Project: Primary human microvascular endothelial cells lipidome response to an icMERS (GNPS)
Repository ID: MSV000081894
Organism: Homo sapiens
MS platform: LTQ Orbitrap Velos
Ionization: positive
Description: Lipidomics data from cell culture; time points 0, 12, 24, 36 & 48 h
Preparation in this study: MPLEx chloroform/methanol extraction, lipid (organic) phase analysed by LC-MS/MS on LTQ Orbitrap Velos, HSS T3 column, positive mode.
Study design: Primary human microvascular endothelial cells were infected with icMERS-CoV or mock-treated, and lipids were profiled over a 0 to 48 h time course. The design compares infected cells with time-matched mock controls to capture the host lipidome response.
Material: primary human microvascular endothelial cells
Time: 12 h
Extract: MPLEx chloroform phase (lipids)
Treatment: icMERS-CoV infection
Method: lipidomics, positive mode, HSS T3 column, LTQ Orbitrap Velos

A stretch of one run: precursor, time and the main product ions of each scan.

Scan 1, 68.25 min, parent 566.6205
m/z 139.103, rel 3
m/z 153.117, rel 4
m/z 267.264, rel 7
m/z 272.293, rel 3
m/z 282.292, rel 18
m/z 286.204, rel 2
m/z 296.298, rel 2
m/z 297.351, rel 3
m/z 298.337, rel 6
m/z 300.338, rel 72
m/z 310.335, rel 3
m/z 314.295, rel 2
m/z 370.412, rel 5
m/z 524.501, rel 2
m/z 536.619, rel 7
m/z 547.867, rel 4
m/z 548.743, rel 22
m/z 549.574, rel 100

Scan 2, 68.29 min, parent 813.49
m/z 184.090, rel 100
m/z 291.271, rel 6
m/z 341.246, rel 4
m/z 342.004, rel 13
m/z 342.942, rel 8
m/z 417.451, rel 15
m/z 419.496, rel 39
m/z 420.483, rel 9
m/z 436.479, rel 60
m/z 437.491, rel 77
m/z 474.549, rel 7
m/z 475.513, rel 5
m/z 628.756, rel 13
m/z 753.768, rel 8
m/z 755.916, rel 6
m/z 794.866, rel 33
m/z 795.869, rel 81
m/z 796.693, rel 35

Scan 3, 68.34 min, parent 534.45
m/z 266.284, rel 100
m/z 308.352, rel 48
m/z 490.596, rel 17
m/z 504.673, rel 82
m/z 516.595, rel 80
m/z 517.476, rel 35

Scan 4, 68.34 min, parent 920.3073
m/z 147.065, rel 16
m/z 149.045, rel 46
m/z 150.043, rel 6
m/z 184.073, rel 23
m/z 207.032, rel 24
m/z 221.084, rel 100
m/z 222.085, rel 25
m/z 225.043, rel 64
m/z 226.043, rel 15
m/z 239.094, rel 29
m/z 240.095, rel 9
m/z 281.051, rel 38
m/z 282.051, rel 15
m/z 295.102, rel 20
m/z 296.103, rel 8
m/z 299.061, rel 26
m/z 300.061, rel 10
m/z 355.069, rel 10

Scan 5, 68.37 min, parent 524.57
m/z 268.375, rel 34
m/z 296.382, rel 36
m/z 506.630, rel 100
m/z 507.642, rel 34

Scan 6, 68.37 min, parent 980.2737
m/z 147.065, rel 23
m/z 149.044, rel 71
m/z 207.032, rel 19
m/z 221.084, rel 83
m/z 225.042, rel 53
m/z 239.094, rel 28
m/z 266.998, rel 16
m/z 281.050, rel 100
m/z 285.009, rel 30
m/z 299.061, rel 68
m/z 326.964, rel 13
m/z 341.017, rel 89
m/z 344.976, rel 19
m/z 355.069, rel 81
m/z 359.028, rel 59
m/z 400.984, rel 16
m/z 415.035, rel 36
m/z 429.087, rel 22

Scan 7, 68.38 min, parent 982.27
m/z 147.065, rel 24
m/z 149.044, rel 88
m/z 221.084, rel 100
m/z 225.042, rel 46
m/z 239.094, rel 29
m/z 281.050, rel 99
m/z 282.050, rel 26
m/z 283.048, rel 30
m/z 285.009, rel 26
m/z 299.061, rel 69
m/z 341.016, rel 74
m/z 343.016, rel 34
m/z 355.069, rel 73
m/z 357.066, rel 25
m/z 359.027, rel 52
m/z 360.028, rel 21
m/z 361.025, rel 26
m/z 415.036, rel 26

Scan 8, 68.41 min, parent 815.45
m/z 184.048, rel 100
m/z 476.478, rel 11
m/z 477.435, rel 13
m/z 503.468, rel 7
m/z 521.459, rel 19
m/z 522.577, rel 24
m/z 543.480, rel 11
m/z 544.442, rel 17
m/z 549.563, rel 20
m/z 550.552, rel 29
m/z 569.493, rel 8
m/z 570.460, rel 17
m/z 630.677, rel 25
m/z 755.786, rel 10
m/z 759.789, rel 7
m/z 796.881, rel 33
m/z 797.828, rel 78
m/z 798.722, rel 93

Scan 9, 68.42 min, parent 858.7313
m/z 184.043, rel 100
m/z 184.959, rel 1
m/z 620.545, rel 2
m/z 673.653, rel 2
m/z 717.683, rel 59
m/z 798.737, rel 1
m/z 800.807, rel 1
m/z 822.848, rel 1
m/z 839.881, rel 3
m/z 840.894, rel 8
m/z 841.763, rel 1

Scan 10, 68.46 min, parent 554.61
m/z 297.137, rel 20
m/z 298.222, rel 18
m/z 535.225, rel 3
m/z 536.479, rel 100

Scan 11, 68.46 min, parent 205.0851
m/z 113.125, rel 51
m/z 205.085, rel 100

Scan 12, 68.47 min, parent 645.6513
m/z 95.085, rel 89
m/z 97.101, rel 46
m/z 107.085, rel 17
m/z 109.101, rel 100
m/z 111.116, rel 29
m/z 113.059, rel 23
m/z 121.101, rel 20
m/z 123.080, rel 15
m/z 123.116, rel 90
m/z 135.117, rel 16
m/z 137.096, rel 17
m/z 137.132, rel 81
m/z 151.148, rel 39
m/z 163.148, rel 14
m/z 165.127, rel 18
m/z 165.163, rel 21
m/z 179.179, rel 18
m/z 183.137, rel 27
